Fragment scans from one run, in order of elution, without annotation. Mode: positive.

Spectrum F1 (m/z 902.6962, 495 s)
strong (>30%): 902.6953
medium (5-30%): 184.0725 815.6894
weak (<5%): 843.6173 867.6956

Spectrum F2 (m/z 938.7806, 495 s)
strong (>30%): 391.2822 475.4135 548.5045
medium (5-30%): 149.0231 279.1589 419.3495 579.5351 880.6922 938.7759
weak (<5%): 113.1344 149.0592 167.0323 167.0698 261.1488 390.0461 408.3159 531.4072 531.4690 531.4926 639.3684 837.6823 851.6594 878.6104 902.6862

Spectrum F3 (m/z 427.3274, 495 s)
strong (>30%): 427.3298
medium (5-30%): 162.9468 222.0208 264.2711 418.3277
weak (<5%): 118.9225 180.9601 295.1988

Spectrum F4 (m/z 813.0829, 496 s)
strong (>30%): 184.0732 632.6337 794.6884
medium (5-30%): 124.9995 264.2692 614.6265 650.6459 794.6599 810.6138
weak (<5%): 146.9846 185.0653 185.0738 186.0042 189.2094 266.2786 282.2790 629.5927 753.5988 795.6576

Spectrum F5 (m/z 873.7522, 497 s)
strong (>30%): 815.6978
medium (5-30%): 184.0730 873.7516

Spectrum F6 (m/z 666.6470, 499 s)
strong (>30%): 631.5620 666.6402
medium (5-30%): 369.3373 648.6253
weak (<5%): 59.0635 121.0991 264.2699 265.2520 282.2783 300.2898 318.3001 337.2739 338.2773 339.2893 340.2925 341.2951 342.2981 366.3140 367.3259 369.0941 430.3804 590.5844 607.5629 608.5403 617.6035 630.5538 630.6147 649.3336 649.5562 649.5832

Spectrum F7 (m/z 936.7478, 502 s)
strong (>30%): 878.6969 936.7481
medium (5-30%): 184.0723 391.2831 529.4606
weak (<5%): 149.0233 259.1685 279.1571 546.4858

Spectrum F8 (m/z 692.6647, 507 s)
strong (>30%): 692.6635
medium (5-30%): 59.0627 630.6204 657.5450 657.5703
weak (<5%): 60.0473 60.0621 161.1344 184.0776 262.2485 263.2356 279.2140 369.3453 369.3570 577.5056 634.6025 674.6338

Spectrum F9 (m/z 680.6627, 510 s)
strong (>30%): 680.6647
medium (5-30%): 59.0629 495.2622 551.3260 607.3863 663.4514
weak (<5%): 59.0851 263.2313 381.3012 383.1327 383.3168 407.3080 407.3189 435.3428 437.3755 439.1985 463.3833 491.4114 519.4426 547.4670 551.3560 575.4987 603.5367 603.5686 604.6042 604.6199 622.6088 662.6340 678.4471 678.5075

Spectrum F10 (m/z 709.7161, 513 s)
strong (>30%): 709.7184
medium (5-30%): 88.1130 604.5945 622.6121
weak (<5%): 59.0633 236.2329 250.2514 264.2665 282.2743 552.3184 574.6132 586.5834 622.5900 630.6290

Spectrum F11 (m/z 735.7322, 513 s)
strong (>30%): 735.7296
medium (5-30%): 88.1136 630.6200
weak (<5%): 184.0710 264.2676 282.2749 339.2909 630.5794 648.6118 648.6418

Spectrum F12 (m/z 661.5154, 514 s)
strong (>30%): 661.5107
medium (5-30%): 430.3747
weak (<5%): 137.1284

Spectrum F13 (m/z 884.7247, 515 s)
strong (>30%): 849.6878 884.7349
medium (5-30%): 571.4710 573.4857 595.4623 866.7274
weak (<5%): 184.0739 241.1908 261.2141 335.2271 545.4536 569.4515 569.4628 595.4892 597.4712 670.6058 867.7136

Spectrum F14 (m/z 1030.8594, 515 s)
strong (>30%): 391.2817 577.5123 603.5246 605.5528 640.5910 1030.8535
medium (5-30%): 113.1307 149.0228 296.2920 575.5143 605.5182 630.6093 670.6022 912.7336 935.5471 1013.7719
weak (<5%): 339.2926

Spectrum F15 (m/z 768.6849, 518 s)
strong (>30%): 768.6806
medium (5-30%): 88.1129 184.0745 310.3089
weak (<5%): 185.0786 283.2794 361.2633 495.3907 523.4277 545.4538 579.5221 579.5429 627.5232 627.5532 669.6562 688.5262 710.5358 751.5505 751.5687

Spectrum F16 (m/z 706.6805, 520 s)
strong (>30%): 706.6774
medium (5-30%): 59.0631 333.2784 385.3452 407.3172 409.3319 411.3411 433.3333 601.5142 671.5638 689.5745
weak (<5%): 121.1005 149.1321 151.1485 184.0776 189.1696 243.2139 262.2556 339.2869 370.3575 409.3545 435.3409 461.3614 489.3884 517.4211 545.4341 547.4658 547.4836 573.4810 573.5094 630.6255 638.6290 644.6207 647.5361 672.0709 688.6979

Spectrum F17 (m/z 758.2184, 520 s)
strong (>30%): 758.2182
medium (5-30%): 184.0739 281.0511 341.0204 355.0672 415.0395 429.0900 503.1024
weak (<5%): 73.0514 147.0656 207.0312 221.0846 266.9861 283.2829 299.0570 299.0666 326.9731 355.0918 359.0247 413.2481 453.5303 503.1255 563.0841 755.7905

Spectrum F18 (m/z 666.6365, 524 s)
strong (>30%): 264.2659 630.6143 648.6238
medium (5-30%): 252.2710 618.6183 631.5644 666.6292
weak (<5%): 88.1157 339.2871 367.3283 551.4976 630.6467

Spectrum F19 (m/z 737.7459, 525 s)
strong (>30%): 102.1276 737.7436
medium (5-30%): 59.0629 88.1136 579.5343 620.6218 650.6318 702.5955 720.5423 720.5856
weak (<5%): 194.9986 264.2681 418.3333 450.2989 618.5815 618.6245 621.4756 632.6171 636.6045 638.6423 720.5715 720.6124

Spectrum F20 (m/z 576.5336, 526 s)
strong (>30%): 149.0587 447.3834 503.4417 576.5319
medium (5-30%): 107.0486 163.1102 167.0688 205.1241 219.1764 447.4143 559.5170
weak (<5%): 85.1044 123.1475 141.1655 163.1219 223.1309

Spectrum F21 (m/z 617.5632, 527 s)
strong (>30%): 370.3542
medium (5-30%): 59.0626 369.3675

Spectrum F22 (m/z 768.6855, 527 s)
strong (>30%): 768.6769
medium (5-30%): 88.1129
weak (<5%): 89.1170 184.0703 467.3723 473.3576 495.4017 579.5252 579.5480 627.5340

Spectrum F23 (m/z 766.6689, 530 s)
strong (>30%): 766.6694
medium (5-30%): 88.1130
weak (<5%): 88.0776 102.1279 184.0728 467.3643 579.5341 581.5459 764.1860

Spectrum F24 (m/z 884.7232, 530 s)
strong (>30%): 884.7255
medium (5-30%): 547.4728 587.4619 849.7041
weak (<5%): 171.1241 184.0757 186.0782 494.4765 521.4503 523.4666 547.5391 549.4529 549.4858 549.5055 569.4553 571.4714 573.5023 575.4970 589.4639 589.4868 593.4528 593.4799 595.4534 597.4854 597.5009 599.4955 599.5193 601.5026 611.4518 621.4845 866.7499 867.6953 867.7198 881.8788

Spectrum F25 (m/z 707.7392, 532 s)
strong (>30%): 88.1137 707.7369
medium (5-30%): 59.0631 524.4730 524.4896 620.6461 647.5108 672.5981
weak (<5%): 165.1400 184.0689 434.3602 602.6008

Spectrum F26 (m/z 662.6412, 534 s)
strong (>30%): 644.6339 662.6385
medium (5-30%): 262.2523 429.3717 429.3925 626.6166
weak (<5%): 88.1182 191.1216 264.2679 290.2751 382.3016

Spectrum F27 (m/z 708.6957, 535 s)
strong (>30%): 708.6947
medium (5-30%): 59.0629 411.3452 491.4087 519.4354
weak (<5%): 264.2666 409.3290 435.3484 437.3492 437.3615 463.3746 465.3880 521.4474 547.4675 575.5035 603.5275 603.5518 632.6295 650.6299 667.2252 690.6638 706.4034 706.4355

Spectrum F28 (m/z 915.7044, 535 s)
strong (>30%): 915.6959
medium (5-30%): 880.7393
weak (<5%): 197.0804 266.1738 596.4390 596.4803 598.4882 599.5023 600.5001 601.5305 635.4674 672.6245 673.6215 813.3782 857.5450 877.7117 879.7318 897.7701 898.7449 912.7004

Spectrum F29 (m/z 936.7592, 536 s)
strong (>30%): 901.7227 936.7565
medium (5-30%): 573.4828 575.5084 599.5000 601.5143 621.4851
weak (<5%): 201.1603 267.2162 283.2076 285.2194 286.3126 295.2242 309.2175 311.2329 313.2803 339.2816 547.4560 573.5070 597.4957 599.5467 614.4922 619.4609 621.5340 623.4990 623.5175 632.6382 645.4580 645.4843 876.6982 878.6839 883.7214 918.7582 919.7300 933.7606

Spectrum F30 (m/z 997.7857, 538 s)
strong (>30%): 429.3710 445.3670 980.7293
medium (5-30%): 219.1693 307.2956 347.9885 348.3280 427.3603 503.4419 632.6263 632.6483 650.6606 672.5109 673.6492 784.5406 935.5946 937.5572 939.7631 962.7077
weak (<5%): 59.0612 102.1273 430.4103 446.3612 488.4294 671.5065 833.5587 859.5200 937.5781 937.6053 939.7327 962.7247 979.8616 979.8991 980.6017 980.6724 994.5797

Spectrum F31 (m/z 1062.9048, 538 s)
strong (>30%): 672.6219 1062.8965
medium (5-30%): 413.2650 1045.8390
weak (<5%): 310.3082 311.3149

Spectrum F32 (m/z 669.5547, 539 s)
strong (>30%): 369.3520 634.5845 669.5555
medium (5-30%): 147.1172 301.2075 367.3436 370.3336
weak (<5%): 123.1182 135.1179 151.1485 161.1287 165.2067 175.1479 177.1664 189.1662 193.2008 201.1636 203.1764 215.1763 219.2125 229.2047 231.2065 233.1570 243.2098 259.2383 279.0856 279.0985 287.2651 301.2314 313.2928 413.2744 600.5240 633.5915

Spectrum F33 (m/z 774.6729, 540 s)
strong (>30%): 774.6721
medium (5-30%): 88.1138 184.0709
weak (<5%): 88.0780 125.1065 384.2597 384.3443 477.3586 575.5057 575.5259 730.5778 757.5750

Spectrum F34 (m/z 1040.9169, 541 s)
strong (>30%): 632.6334 650.6469
medium (5-30%): 264.2682 614.6188
weak (<5%): 184.0727 282.2800 391.2940 429.3769 602.6045 650.6062 987.7592

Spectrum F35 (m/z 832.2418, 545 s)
strong (>30%): 832.2354
medium (5-30%): 355.0683
weak (<5%): 147.0654 184.0728 207.0331 221.0851 281.0518 295.1005 299.0583 341.0171 401.0014 415.0331 429.0862 503.1055 521.4494 577.1222 649.5222 773.4903 815.2048 815.6318

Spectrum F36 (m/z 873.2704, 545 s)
strong (>30%): 786.5897 873.2699
medium (5-30%): 184.0742 599.5113 785.5921 838.7057 855.7152 855.7790
weak (<5%): 59.0633 185.0755 573.4456 577.5153 785.5605 786.5497 786.6342 837.7108 855.7418

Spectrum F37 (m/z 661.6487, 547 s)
strong (>30%): 626.6117
medium (5-30%): 346.3358 360.3494 661.6465
weak (<5%): 644.6155

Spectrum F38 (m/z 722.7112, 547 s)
strong (>30%): 722.7113
medium (5-30%): 59.0632 425.3632 449.3641
weak (<5%): 88.1141 184.0711 263.2375 369.3509 370.3545 423.3590 435.3466 437.3606 446.3658 451.3789 453.2234 463.3803 465.3987 477.3919 493.4018 505.4242 522.5201 535.4717 547.4826 561.4893 575.5034 589.5210 607.5675 646.6483 646.6725 664.6695 704.6205 704.7048 705.4884 705.5117 705.5820 720.3488

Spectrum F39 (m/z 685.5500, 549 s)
strong (>30%): 468.4121 685.5488
medium (5-30%): 317.2081 411.3442 412.3501 439.3771 440.3807 467.4085 495.4447 496.4390 524.4725
weak (<5%): 95.0872 123.1202 155.1414 183.1749 211.2042 239.2374 240.2349 369.3400 369.3572 370.3570 383.3174 384.3203 439.3520 467.3763 495.4133 523.4728 530.4586 552.4920 552.5160 650.5718 683.3453 683.4444

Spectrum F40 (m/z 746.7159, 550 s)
strong (>30%): 746.7195
medium (5-30%): 88.1134 102.1275 184.0701 479.3982 523.4645 563.4858 688.6346 711.6365
weak (<5%): 188.2359 289.2562 310.3015 310.3177 473.3528 647.4634 711.6046

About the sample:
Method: reversed phase LC-QTOF
Run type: pooled QC
Dataset: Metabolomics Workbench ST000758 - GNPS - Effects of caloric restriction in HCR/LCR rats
